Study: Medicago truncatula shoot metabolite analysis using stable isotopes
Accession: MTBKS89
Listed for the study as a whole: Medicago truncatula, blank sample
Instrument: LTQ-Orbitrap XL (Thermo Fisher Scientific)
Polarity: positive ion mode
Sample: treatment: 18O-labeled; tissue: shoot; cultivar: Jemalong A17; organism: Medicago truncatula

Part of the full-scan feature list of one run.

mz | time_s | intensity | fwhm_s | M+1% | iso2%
345.132 | 1143 | 1.3e5 | 9 | - | -
187.110 | 1143 | 1.2e5 | 11 | - | -
398.264 | 1143 | 1.0e5 | 11 | - | -
472.178 | 1145 | 5.6e5 | 11 | 26 | -
470.173 | 1145 | 3.5e5 | 9 | 27 | -
406.208 | 1147 | 5.3e5 | 11 | 19 | -
153.116 | 1147 | 3.4e5 | 9 | - | -
411.163 | 1147 | 2.7e5 | 11 | 23 | -
209.117 | 1147 | 2.5e5 | 11 | - | -
456.222 | 1147 | 2.0e5 | 9 | 19 | -
461.177 | 1147 | 1.7e5 | 9 | - | -
419.180 | 1147 | 1.5e5 | 9 | - | -
239.075 | 1147 | 1.1e5 | 9 | - | -
205.082 | 1149 | 4.4e5 | 11 | - | -
283.127 | 1149 | 2.7e5 | 11 | - | -
472.203 | 1149 | 1.9e5 | 11 | - | -
245.186 | 1149 | 1.7e5 | 9 | - | -
595.167 | 1149 | 1.7e5 | 9 | - | -
516.268 | 1151 | 3.8e5 | 8 | 23 | -
514.264 | 1151 | 2.0e5 | 8 | 21 | -
213.162 | 1151 | 1.7e5 | 8 | - | -
395.192 | 1151 | 1.5e5 | 8 | - | -
459.206 | 1151 | 1.5e5 | 8 | 43 | -
521.223 | 1151 | 1.3e5 | 8 | - | -
397.196 | 1151 | 1.2e5 | 8 | - | -
529.217 | 1154 | 4.0e5 | 10 | 24 | -
355.164 | 1154 | 2.4e5 | 8 | 14 | -
527.213 | 1154 | 2.2e5 | 8 | 23 | -
412.218 | 1154 | 2.1e5 | 10 | - | -
400.218 | 1154 | 2.0e5 | 8 | 16 | -
259.085 | 1154 | 1.5e5 | 8 | - | -
340.161 | 1156 | 2.7e5 | 12 | 12 | 12
333.166 | 1156 | 1.1e5 | 8 | - | -
311.076 | 1158 | 2.2e5 | 10 | - | -
175.148 | 1158 | 1.6e5 | 10 | - | -
392.156 | 1158 | 1.6e5 | 8 | - | -
412.257 | 1158 | 1.5e5 | 10 | - | -
410.252 | 1158 | 1.4e5 | 10 | 20 | -
385.045 | 1158 | 1.4e5 | 8 | - | -
213.539 | 1158 | 1.4e5 | 8 | - | -
709.298 | 1158 | 1.1e5 | 10 | - | -
375.188 | 1162 | 4.8e5 | 10 | 18 | -
396.187 | 1162 | 3.4e5 | 8 | - | -
376.149 | 1162 | 3.0e5 | 10 | - | -
383.109 | 1162 | 2.6e5 | 10 | - | -
401.142 | 1162 | 1.9e5 | 8 | - | -
523.253 | 1162 | 1.7e5 | 8 | 26 | 83
373.184 | 1162 | 1.2e5 | 10 | - | -
200.041 | 1162 | 1.1e5 | 10 | 20 | -
113.096 | 1162 | 1.1e5 | 8 | - | -
381.105 | 1162 | 1.1e5 | 8 | - | -
186.956 | 1164 | 4.3e5 | 8 | - | -
388.255 | 1164 | 2.6e5 | 8 | 15 | -
309.180 | 1164 | 2.6e5 | 15 | 16 | -
158.962 | 1164 | 2.5e5 | 8 | - | -
353.206 | 1164 | 1.6e5 | 10 | - | -
398.109 | 1164 | 1.2e5 | 8 | - | -
423.180 | 1166 | 3.7e5 | 8 | - | -
445.162 | 1166 | 2.2e5 | 8 | - | -
293.117 | 1166 | 1.4e5 | 8 | - | -
191.052 | 1168 | 2.6e5 | 8 | - | -
192.054 | 1168 | 2.0e5 | 11 | - | -
528.254 | 1168 | 1.1e5 | 8 | - | -
324.106 | 1170 | 5.5e5 | 11 | 15 | -
529.217 | 1170 | 3.8e5 | 8 | - | -
326.110 | 1170 | 3.8e5 | 11 | 14 | -
129.116 | 1170 | 3.1e5 | 11 | - | -
319.150 | 1170 | 3.1e5 | 11 | 15 | -
333.166 | 1170 | 2.7e5 | 8 | - | -
527.213 | 1170 | 2.7e5 | 8 | - | -
109.101 | 1170 | 2.5e5 | 11 | - | -
163.060 | 1170 | 2.3e5 | 11 | - | -
321.155 | 1170 | 2.3e5 | 11 | - | -
200.058 | 1170 | 1.9e5 | 11 | - | -
201.060 | 1170 | 1.3e5 | 11 | 19 | -
140.071 | 1170 | 1.2e5 | 11 | - | -
328.114 | 1170 | 1.2e5 | 11 | - | -
291.169 | 1170 | 1.1e5 | 8 | - | -
227.128 | 1172 | 6.8e5 | 11 | - | -
411.163 | 1172 | 5.0e5 | 11 | 19 | -
338.145 | 1172 | 2.7e5 | 9 | 29 | 15
389.181 | 1172 | 1.2e5 | 11 | - | -
343.100 | 1172 | 1.1e5 | 9 | - | -
430.229 | 1174 | 6.2e5 | 9 | 15 | -
381.176 | 1174 | 4.5e5 | 9 | 13 | 22
443.238 | 1174 | 4.2e5 | 11 | 13 | -
435.184 | 1174 | 2.2e5 | 9 | - | -
363.165 | 1174 | 2.0e5 | 9 | - | -
214.068 | 1174 | 1.8e5 | 11 | 28 | -
403.158 | 1174 | 1.6e5 | 9 | - | -
506.193 | 1174 | 1.4e5 | 9 | - | -
460.265 | 1174 | 1.4e5 | 9 | - | -
413.202 | 1174 | 1.4e5 | 9 | - | -
281.160 | 1174 | 1.2e5 | 9 | - | -
465.220 | 1174 | 1.1e5 | 9 | - | -
384.187 | 1177 | 6.4e5 | 9 | 16 | -
389.142 | 1177 | 4.2e5 | 9 | 14 | -
367.160 | 1177 | 3.1e5 | 9 | 17 | 11
249.061 | 1177 | 2.5e5 | 11 | 11 | -
317.123 | 1177 | 1.8e5 | 9 | - | -
